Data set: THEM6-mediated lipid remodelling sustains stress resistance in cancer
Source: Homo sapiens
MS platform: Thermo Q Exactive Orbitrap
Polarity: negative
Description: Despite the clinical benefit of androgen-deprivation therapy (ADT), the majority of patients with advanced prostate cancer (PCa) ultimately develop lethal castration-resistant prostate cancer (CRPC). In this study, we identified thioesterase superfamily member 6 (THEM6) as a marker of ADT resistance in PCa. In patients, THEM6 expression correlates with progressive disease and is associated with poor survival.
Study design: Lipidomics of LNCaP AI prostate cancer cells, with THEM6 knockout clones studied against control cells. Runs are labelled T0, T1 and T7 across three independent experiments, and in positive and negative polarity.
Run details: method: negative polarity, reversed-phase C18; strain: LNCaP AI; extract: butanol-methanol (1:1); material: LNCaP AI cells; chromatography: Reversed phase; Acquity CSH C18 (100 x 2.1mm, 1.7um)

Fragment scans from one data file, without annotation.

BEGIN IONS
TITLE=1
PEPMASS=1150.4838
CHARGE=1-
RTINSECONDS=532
1105.936 14
1100.657 13
856.554 20
481.470 12
397.002 12
194.947 28
176.937 16
128.018 12
128.007 12
96.970 100
END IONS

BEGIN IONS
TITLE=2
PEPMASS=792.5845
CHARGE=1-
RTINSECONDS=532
732.559 31
703.257 7
662.818 7
331.264 9
305.247 10
269.249 100
267.229 6
255.232 25
229.759 6
219.064 6
END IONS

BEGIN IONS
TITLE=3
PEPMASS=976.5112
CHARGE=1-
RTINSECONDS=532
254.927 15
237.134 15
216.929 17
198.919 100
180.032 16
96.969 86
96.934 14
78.959 24
END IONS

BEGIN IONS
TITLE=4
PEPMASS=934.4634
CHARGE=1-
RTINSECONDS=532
836.485 21
716.525 40
283.265 4
281.249 100
255.233 34
216.929 3
198.918 12
152.996 4
96.970 23
78.959 10
END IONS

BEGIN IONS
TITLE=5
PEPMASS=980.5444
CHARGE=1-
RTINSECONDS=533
194.947 12
176.936 20
96.970 100
78.959 29
END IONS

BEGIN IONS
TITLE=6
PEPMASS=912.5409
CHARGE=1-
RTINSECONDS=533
727.531 100
716.528 29
419.259 57
307.265 45
283.265 90
281.249 100
255.234 29
152.996 63
96.970 27
78.959 17
END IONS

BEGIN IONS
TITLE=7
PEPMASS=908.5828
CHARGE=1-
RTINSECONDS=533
546.661 4
507.755 4
464.799 4
292.726 4
229.191 4
96.970 100
78.959 44
END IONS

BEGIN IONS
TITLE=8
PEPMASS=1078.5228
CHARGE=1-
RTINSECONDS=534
882.567 19
194.947 25
176.936 26
96.970 100
78.959 41
END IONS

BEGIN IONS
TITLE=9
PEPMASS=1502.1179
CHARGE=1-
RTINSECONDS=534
961.771 4
716.530 40
690.044 5
426.075 5
368.756 4
318.694 3
281.249 100
255.233 39
153.073 3
121.622 3
END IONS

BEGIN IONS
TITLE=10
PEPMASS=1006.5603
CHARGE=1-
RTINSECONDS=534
821.307 8
622.363 8
540.579 8
299.892 8
264.033 9
96.970 100
78.959 30
END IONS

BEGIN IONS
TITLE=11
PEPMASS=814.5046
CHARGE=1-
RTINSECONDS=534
727.531 13
716.526 24
437.268 6
419.257 13
307.265 14
283.264 42
281.249 100
255.233 37
152.996 20
78.959 11
END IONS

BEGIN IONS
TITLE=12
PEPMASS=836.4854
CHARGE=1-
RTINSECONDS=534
716.524 28
281.249 100
281.219 5
255.233 41
140.011 4
96.970 11
END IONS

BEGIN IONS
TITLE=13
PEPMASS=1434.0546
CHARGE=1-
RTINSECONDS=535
1334.091 4
1314.698 4
813.641 5
716.525 46
619.383 3
523.478 4
281.249 100
273.254 3
255.233 37
253.216 4
END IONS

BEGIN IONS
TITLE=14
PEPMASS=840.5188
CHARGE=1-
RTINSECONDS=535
753.543 5
742.541 17
337.312 3
335.296 6
309.280 4
281.249 100
152.996 7
78.959 4
END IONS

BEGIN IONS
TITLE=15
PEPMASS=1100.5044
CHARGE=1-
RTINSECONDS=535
939.884 8
695.256 7
567.795 7
491.528 9
352.996 7
216.928 100
198.918 84
176.936 9
96.969 46
78.959 25
END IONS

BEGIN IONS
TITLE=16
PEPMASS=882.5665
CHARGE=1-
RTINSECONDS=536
281.249 3
96.970 100
78.959 26
END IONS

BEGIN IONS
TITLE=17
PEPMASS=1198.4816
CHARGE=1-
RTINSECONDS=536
1107.565 14
717.390 11
314.904 15
216.999 10
216.928 100
198.918 59
183.033 9
96.970 56
END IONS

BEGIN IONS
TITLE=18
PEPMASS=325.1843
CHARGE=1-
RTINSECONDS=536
325.185 100
235.277 1
217.907 1
183.011 2
177.181 1
70.011 1
56.009 1
END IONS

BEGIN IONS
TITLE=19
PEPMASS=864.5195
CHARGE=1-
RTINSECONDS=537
766.543 27
480.310 6
305.248 4
304.237 4
303.233 100
283.264 52
259.243 7
196.038 3
140.012 5
96.970 3
END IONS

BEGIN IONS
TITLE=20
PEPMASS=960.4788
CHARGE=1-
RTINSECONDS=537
880.611 4
862.488 20
832.105 3
742.542 37
534.102 4
281.280 4
281.249 100
198.917 3
96.970 13
78.958 5
END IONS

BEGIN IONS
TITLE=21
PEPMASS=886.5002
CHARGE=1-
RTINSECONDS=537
816.798 7
766.545 19
332.028 5
303.234 100
283.265 47
259.242 8
205.020 5
196.039 4
96.970 16
78.959 5
END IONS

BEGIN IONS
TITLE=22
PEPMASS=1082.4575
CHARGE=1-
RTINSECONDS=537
886.497 79
873.795 11
766.545 51
480.313 10
303.234 100
283.265 33
216.928 56
198.918 19
96.970 35
78.958 11
END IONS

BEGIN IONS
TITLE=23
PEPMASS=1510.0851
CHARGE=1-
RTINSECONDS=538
766.541 35
742.541 33
303.233 54
283.264 30
281.249 100
196.038 4
END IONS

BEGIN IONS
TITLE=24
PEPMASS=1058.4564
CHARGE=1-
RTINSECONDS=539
862.503 60
742.539 35
476.880 5
377.345 6
281.249 100
216.929 42
198.918 25
190.940 5
96.970 18
78.959 7
END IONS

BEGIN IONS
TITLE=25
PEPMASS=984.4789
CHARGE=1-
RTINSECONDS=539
886.501 22
795.941 5
766.543 59
480.310 7
303.234 100
302.699 4
283.264 43
198.918 7
96.970 24
78.959 8
END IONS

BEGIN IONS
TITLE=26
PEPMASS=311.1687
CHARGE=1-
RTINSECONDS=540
311.169 100
183.012 2
61.002 1
END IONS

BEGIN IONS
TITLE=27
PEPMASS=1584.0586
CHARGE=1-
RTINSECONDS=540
742.543 79
537.725 5
281.249 100
279.520 5
221.334 4
213.281 4
166.005 4
120.312 3
END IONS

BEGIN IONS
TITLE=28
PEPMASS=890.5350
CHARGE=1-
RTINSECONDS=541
792.554 68
329.249 100
309.280 32
308.268 22
307.264 52
305.248 50
303.233 71
283.264 73
241.012 23
96.970 14
END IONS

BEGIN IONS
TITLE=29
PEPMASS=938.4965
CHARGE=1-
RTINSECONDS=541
742.542 44
716.970 5
582.392 6
281.249 100
252.899 6
208.937 5
96.970 23
66.084 4
END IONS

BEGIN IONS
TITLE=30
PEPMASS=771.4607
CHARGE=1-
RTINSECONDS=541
673.485 65
417.241 39
409.236 8
391.224 47
281.249 75
255.233 100
152.996 77
96.970 10
96.960 9
78.958 30
END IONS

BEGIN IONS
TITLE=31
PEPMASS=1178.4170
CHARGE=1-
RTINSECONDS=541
964.450 26
742.540 70
567.204 14
336.888 23
318.876 64
300.866 58
281.250 100
216.929 27
198.918 23
96.970 15
END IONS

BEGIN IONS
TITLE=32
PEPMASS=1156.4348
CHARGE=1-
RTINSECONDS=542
862.507 89
833.650 14
742.552 46
387.135 12
314.905 14
281.249 98
216.929 100
198.918 45
96.970 11
END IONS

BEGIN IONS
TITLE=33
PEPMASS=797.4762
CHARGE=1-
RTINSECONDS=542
729.159 5
699.501 31
417.241 41
281.249 100
152.996 36
78.959 24
71.029 4
END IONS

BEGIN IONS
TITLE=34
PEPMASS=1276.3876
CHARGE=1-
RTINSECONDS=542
982.464 35
964.452 22
742.547 66
483.775 20
336.887 100
318.878 96
300.867 25
281.249 94
216.928 22
198.918 19
END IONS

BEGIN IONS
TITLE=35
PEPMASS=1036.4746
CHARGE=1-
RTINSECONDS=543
837.068 25
742.545 100
685.908 25
389.190 22
281.249 90
250.289 22
200.927 21
194.947 35
176.937 24
96.970 44
END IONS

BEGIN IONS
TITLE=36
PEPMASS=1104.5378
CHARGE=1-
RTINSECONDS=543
908.582 15
541.004 11
303.235 13
194.946 14
176.936 23
96.970 100
87.911 12
78.959 52
END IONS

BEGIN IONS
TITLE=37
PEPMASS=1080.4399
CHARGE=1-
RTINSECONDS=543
964.449 35
862.497 16
742.544 34
318.878 12
300.869 27
281.248 100
216.928 9
198.918 15
96.970 44
78.959 37
END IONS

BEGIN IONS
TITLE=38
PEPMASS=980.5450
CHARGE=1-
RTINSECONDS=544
952.081 5
639.042 6
548.615 5
544.197 5
436.445 6
328.942 5
194.945 7
176.936 22
96.970 100
78.959 40
END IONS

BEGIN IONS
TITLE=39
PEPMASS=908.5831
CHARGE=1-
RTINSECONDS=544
480.696 4
384.175 5
197.792 4
150.942 5
96.970 100
78.959 32
END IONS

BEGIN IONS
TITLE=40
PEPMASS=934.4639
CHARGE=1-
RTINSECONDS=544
836.492 21
716.528 56
664.105 7
584.837 7
283.265 12
281.249 24
253.218 100
216.928 12
96.970 35
78.959 14
END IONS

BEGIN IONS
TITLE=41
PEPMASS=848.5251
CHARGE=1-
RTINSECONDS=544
822.356 6
750.553 38
581.461 5
331.264 100
305.249 38
303.239 5
89.951 5
78.959 4
74.108 5
END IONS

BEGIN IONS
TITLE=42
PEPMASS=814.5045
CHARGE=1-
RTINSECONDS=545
727.534 9
716.526 25
311.296 12
305.249 21
283.264 50
281.249 24
255.233 8
253.217 100
152.996 15
78.959 9
END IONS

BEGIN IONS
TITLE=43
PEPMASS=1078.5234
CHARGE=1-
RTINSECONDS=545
994.017 8
882.565 9
683.006 8
338.817 7
194.946 15
176.937 10
169.901 7
140.054 7
96.970 100
78.959 35
END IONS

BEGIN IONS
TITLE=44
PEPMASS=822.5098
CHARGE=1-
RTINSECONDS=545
724.530 27
436.283 11
305.249 100
277.217 6
END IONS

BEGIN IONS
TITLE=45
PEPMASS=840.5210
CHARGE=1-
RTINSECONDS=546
753.546 11
742.542 27
419.258 13
307.265 13
283.265 39
281.249 100
279.233 25
152.996 23
96.970 16
78.959 15
END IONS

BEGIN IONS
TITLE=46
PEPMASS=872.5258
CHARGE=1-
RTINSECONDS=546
775.556 4
774.546 53
464.317 33
446.305 12
328.237 5
327.233 100
283.243 45
229.196 11
96.970 18
78.959 5
END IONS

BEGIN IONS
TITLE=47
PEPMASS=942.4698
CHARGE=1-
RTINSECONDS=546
844.487 21
724.537 40
436.284 10
305.249 100
216.928 3
198.918 6
96.970 20
78.959 6
END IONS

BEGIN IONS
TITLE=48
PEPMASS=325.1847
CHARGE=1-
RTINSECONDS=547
325.185 100
183.012 1
91.324 2
86.880 1
END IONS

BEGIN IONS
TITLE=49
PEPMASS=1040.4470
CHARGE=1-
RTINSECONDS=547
844.493 54
724.532 56
436.285 12
378.914 8
376.219 8
305.249 100
216.928 42
198.918 30
96.970 31
78.959 13
END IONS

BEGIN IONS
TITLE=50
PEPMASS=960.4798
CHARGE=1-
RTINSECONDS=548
862.501 21
742.540 56
307.264 7
283.264 27
281.249 100
279.234 38
216.929 8
198.918 32
96.970 39
78.959 8
END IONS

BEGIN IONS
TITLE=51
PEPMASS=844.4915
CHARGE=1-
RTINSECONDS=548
784.587 6
724.527 17
591.233 3
436.284 5
418.272 5
305.249 100
295.264 16
281.248 38
96.969 11
78.959 5
END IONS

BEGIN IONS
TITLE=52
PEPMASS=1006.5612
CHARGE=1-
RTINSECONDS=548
552.283 8
176.936 10
115.884 8
96.970 100
78.959 49
END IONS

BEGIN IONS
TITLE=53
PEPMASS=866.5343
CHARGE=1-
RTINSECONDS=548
779.563 11
768.555 26
337.311 20
309.279 12
307.264 100
281.249 78
279.233 13
152.996 27
96.970 16
78.959 14
END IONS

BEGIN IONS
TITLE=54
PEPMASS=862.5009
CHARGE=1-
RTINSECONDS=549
766.540 24
595.431 10
418.267 11
329.248 15
303.232 100
283.265 73
257.870 12
151.098 9
148.997 9
98.996 11
END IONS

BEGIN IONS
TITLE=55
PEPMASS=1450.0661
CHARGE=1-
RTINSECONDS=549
1107.941 4
724.529 34
583.727 3
534.652 3
436.282 12
305.249 100
END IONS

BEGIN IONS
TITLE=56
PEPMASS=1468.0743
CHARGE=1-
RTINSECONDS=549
1431.770 9
742.542 50
724.533 61
436.283 12
305.248 100
283.264 16
281.249 67
279.233 40
270.888 8
244.248 8
END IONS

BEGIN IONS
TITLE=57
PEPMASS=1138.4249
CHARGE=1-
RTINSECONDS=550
1077.887 17
985.975 17
896.715 15
844.491 51
724.527 18
467.230 13
374.132 15
305.248 73
216.929 100
198.918 22
END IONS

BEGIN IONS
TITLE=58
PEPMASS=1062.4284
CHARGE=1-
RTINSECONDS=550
946.441 20
724.530 24
436.284 21
318.878 15
305.247 100
216.928 18
198.917 17
194.947 13
96.970 27
78.959 42
END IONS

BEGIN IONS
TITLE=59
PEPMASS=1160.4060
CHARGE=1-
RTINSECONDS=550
817.591 25
724.530 35
658.452 26
336.888 27
323.994 24
318.875 45
305.248 100
257.895 26
94.910 18
END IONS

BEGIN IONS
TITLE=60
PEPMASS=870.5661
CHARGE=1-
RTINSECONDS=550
818.246 4
751.557 4
750.534 5
428.162 4
391.119 3
305.250 39
115.066 3
109.092 3
96.970 100
78.959 35
END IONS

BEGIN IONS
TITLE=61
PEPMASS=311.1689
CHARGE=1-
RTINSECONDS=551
311.169 100
183.012 3
149.096 1
END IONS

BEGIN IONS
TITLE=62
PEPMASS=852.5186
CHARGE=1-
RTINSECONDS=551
754.547 44
305.250 57
291.234 100
283.265 31
274.283 5
269.248 18
255.717 5
140.012 6
96.970 7
70.077 4
END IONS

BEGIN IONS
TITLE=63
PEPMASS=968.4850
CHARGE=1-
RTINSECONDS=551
870.506 23
750.547 43
663.476 5
583.566 4
462.300 18
305.249 100
198.918 6
176.936 7
96.970 67
78.959 23
END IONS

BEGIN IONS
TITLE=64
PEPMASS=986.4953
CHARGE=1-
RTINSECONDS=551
888.521 12
768.558 47
544.305 6
307.265 100
281.249 43
140.013 6
98.060 5
96.970 28
78.959 8
76.042 5
END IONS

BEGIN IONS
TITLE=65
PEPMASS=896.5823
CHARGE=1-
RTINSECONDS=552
793.454 7
721.362 5
577.149 6
576.344 6
555.271 6
449.539 6
365.675 6
238.301 7
96.970 100
78.959 27
END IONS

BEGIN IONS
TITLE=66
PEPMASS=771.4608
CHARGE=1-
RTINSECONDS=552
673.485 55
417.242 30
391.226 35
309.271 25
308.269 43
307.265 32
281.249 94
255.234 100
152.996 67
78.959 41
END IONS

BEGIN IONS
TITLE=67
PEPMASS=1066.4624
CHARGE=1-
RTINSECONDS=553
968.601 6
870.506 42
750.548 44
462.300 7
305.249 100
216.928 39
198.918 26
176.935 7
96.969 42
78.959 27
END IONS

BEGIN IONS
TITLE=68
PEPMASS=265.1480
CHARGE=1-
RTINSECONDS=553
265.148 100
154.185 1
96.960 23
END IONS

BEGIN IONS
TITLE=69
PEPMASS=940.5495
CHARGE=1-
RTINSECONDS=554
242.826 3
196.904 3
194.947 11
176.936 18
96.970 100
78.959 33
END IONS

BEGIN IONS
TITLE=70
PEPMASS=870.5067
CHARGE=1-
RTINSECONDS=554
750.545 22
662.274 5
498.706 5
462.303 6
458.395 5
418.742 5
317.876 5
305.249 100
96.969 38
78.959 8
END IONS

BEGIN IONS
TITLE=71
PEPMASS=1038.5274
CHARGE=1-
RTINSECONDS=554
842.569 15
675.305 4
588.493 4
264.783 4
214.079 4
194.947 31
176.936 31
96.970 100
78.959 33
END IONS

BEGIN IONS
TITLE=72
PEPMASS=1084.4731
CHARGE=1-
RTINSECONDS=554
1052.855 24
1043.607 26
768.558 73
734.214 22
307.264 100
281.248 30
216.928 75
205.262 22
198.918 36
96.969 32
END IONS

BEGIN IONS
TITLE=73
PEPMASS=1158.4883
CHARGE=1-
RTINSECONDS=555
870.519 5
623.790 7
519.366 6
442.267 5
348.270 5
314.904 9
216.928 100
198.918 38
115.074 5
96.970 27
END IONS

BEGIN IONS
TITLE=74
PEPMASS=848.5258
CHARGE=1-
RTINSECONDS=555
750.546 24
462.300 12
444.290 4
306.253 3
305.249 100
303.234 3
96.969 3
END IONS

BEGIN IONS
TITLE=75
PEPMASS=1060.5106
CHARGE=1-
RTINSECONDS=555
997.118 8
777.637 8
579.011 9
528.155 7
401.407 8
216.929 100
198.918 72
176.936 12
96.969 63
78.959 13
END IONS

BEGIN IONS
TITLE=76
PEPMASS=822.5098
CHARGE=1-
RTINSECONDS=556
724.530 23
436.285 8
426.782 5
305.249 100
277.220 8
240.914 5
97.961 4
90.016 4
78.959 6
END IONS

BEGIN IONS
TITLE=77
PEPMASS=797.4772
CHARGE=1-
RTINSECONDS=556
699.503 28
668.526 10
619.472 9
417.243 14
403.263 10
311.835 9
281.249 100
152.996 33
117.111 9
78.959 12
END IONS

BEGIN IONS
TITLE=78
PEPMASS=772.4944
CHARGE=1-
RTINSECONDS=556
674.514 29
436.284 6
256.237 7
255.233 100
227.202 28
96.970 7
END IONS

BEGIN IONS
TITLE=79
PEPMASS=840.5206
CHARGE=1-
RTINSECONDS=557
753.545 9
742.543 24
419.255 6
333.279 5
283.264 48
281.249 20
279.233 100
152.996 12
96.970 7
78.959 6
END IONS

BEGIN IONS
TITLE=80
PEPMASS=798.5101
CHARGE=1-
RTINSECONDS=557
700.532 35
436.283 7
403.263 3
282.253 6
281.249 100
255.233 64
96.969 4
78.959 7
END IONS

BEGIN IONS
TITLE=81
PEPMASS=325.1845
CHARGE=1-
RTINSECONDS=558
325.185 100
226.073 1
183.012 3
138.945 1
99.011 1
END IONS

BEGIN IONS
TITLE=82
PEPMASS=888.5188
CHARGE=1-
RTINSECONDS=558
792.560 39
581.312 15
419.257 9
329.250 65
309.280 49
285.259 7
283.264 100
241.012 32
152.996 10
78.959 10
END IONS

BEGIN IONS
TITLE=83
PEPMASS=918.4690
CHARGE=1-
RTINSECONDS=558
891.035 6
820.487 25
700.532 30
662.325 5
281.249 100
255.232 39
216.928 9
198.918 10
96.970 31
78.959 5
END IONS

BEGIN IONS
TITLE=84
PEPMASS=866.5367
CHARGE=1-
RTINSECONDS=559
768.558 35
480.309 8
307.264 22
305.249 100
283.264 46
281.249 13
279.233 8
152.996 4
96.970 6
78.959 6
END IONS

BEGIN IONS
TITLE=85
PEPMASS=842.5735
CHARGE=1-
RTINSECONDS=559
284.268 5
281.244 5
280.237 5
279.233 11
96.970 100
78.959 32
END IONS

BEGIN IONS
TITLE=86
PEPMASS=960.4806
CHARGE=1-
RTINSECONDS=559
742.546 33
404.020 14
283.266 28
279.233 100
161.853 15
157.836 14
96.970 32
87.922 13
END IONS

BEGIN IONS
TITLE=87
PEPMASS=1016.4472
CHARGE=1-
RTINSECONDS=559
893.431 9
820.494 64
782.710 9
700.532 46
281.249 100
255.234 15
216.928 70
198.918 42
96.970 36
78.959 11
END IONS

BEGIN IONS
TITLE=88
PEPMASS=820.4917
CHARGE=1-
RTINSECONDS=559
766.432 4
700.532 24
593.000 3
590.772 3
501.069 3
436.284 4
281.249 100
255.232 23
242.179 3
96.970 6
END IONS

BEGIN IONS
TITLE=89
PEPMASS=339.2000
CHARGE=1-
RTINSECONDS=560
339.200 100
233.203 2
183.012 2
161.856 2
72.039 2
END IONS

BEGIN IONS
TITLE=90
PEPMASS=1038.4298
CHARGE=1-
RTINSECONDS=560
922.425 12
820.490 13
700.529 37
300.867 31
281.249 100
216.928 10
194.947 11
176.936 13
96.970 73
78.959 37
END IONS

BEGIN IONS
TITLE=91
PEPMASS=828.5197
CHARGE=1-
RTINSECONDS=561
730.539 31
466.295 4
337.310 4
283.264 11
282.252 5
281.249 100
269.249 27
267.233 17
78.959 4
END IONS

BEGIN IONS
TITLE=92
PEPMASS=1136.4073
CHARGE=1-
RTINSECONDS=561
922.444 27
700.532 72
336.888 27
318.878 71
300.866 76
281.249 100
216.928 60
198.918 29
96.970 23
78.959 26
END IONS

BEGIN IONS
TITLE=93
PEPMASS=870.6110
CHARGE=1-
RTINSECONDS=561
750.551 4
305.248 3
303.233 22
281.249 5
96.970 100
78.959 28
END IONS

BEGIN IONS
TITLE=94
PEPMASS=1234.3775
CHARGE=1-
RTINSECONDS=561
940.447 26
922.441 24
744.947 18
700.526 18
610.933 20
336.888 100
318.879 93
300.866 28
281.250 28
96.970 18
END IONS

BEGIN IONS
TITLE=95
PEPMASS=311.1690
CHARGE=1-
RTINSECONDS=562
311.169 100
220.199 1
183.012 2
116.039 1
109.127 1
87.921 1
END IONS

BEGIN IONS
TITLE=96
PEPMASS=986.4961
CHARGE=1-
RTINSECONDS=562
963.433 15
888.515 14
768.560 25
305.250 100
283.265 15
96.970 20
END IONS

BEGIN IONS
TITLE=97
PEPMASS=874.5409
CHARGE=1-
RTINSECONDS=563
776.561 36
464.316 15
329.249 100
303.233 5
285.259 10
96.969 3
78.959 4
END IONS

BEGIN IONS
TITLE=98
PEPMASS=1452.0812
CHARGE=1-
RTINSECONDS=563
750.543 72
700.534 58
642.825 11
588.848 11
464.314 16
303.234 97
281.249 100
255.232 11
113.074 10
END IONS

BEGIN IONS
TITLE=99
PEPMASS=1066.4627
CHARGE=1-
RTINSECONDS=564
870.508 95
750.547 69
608.316 12
588.348 13
305.249 13
303.233 100
216.928 66
198.918 20
96.970 21
END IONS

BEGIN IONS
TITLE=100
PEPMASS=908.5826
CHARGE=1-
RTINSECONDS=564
96.970 100
78.959 35
END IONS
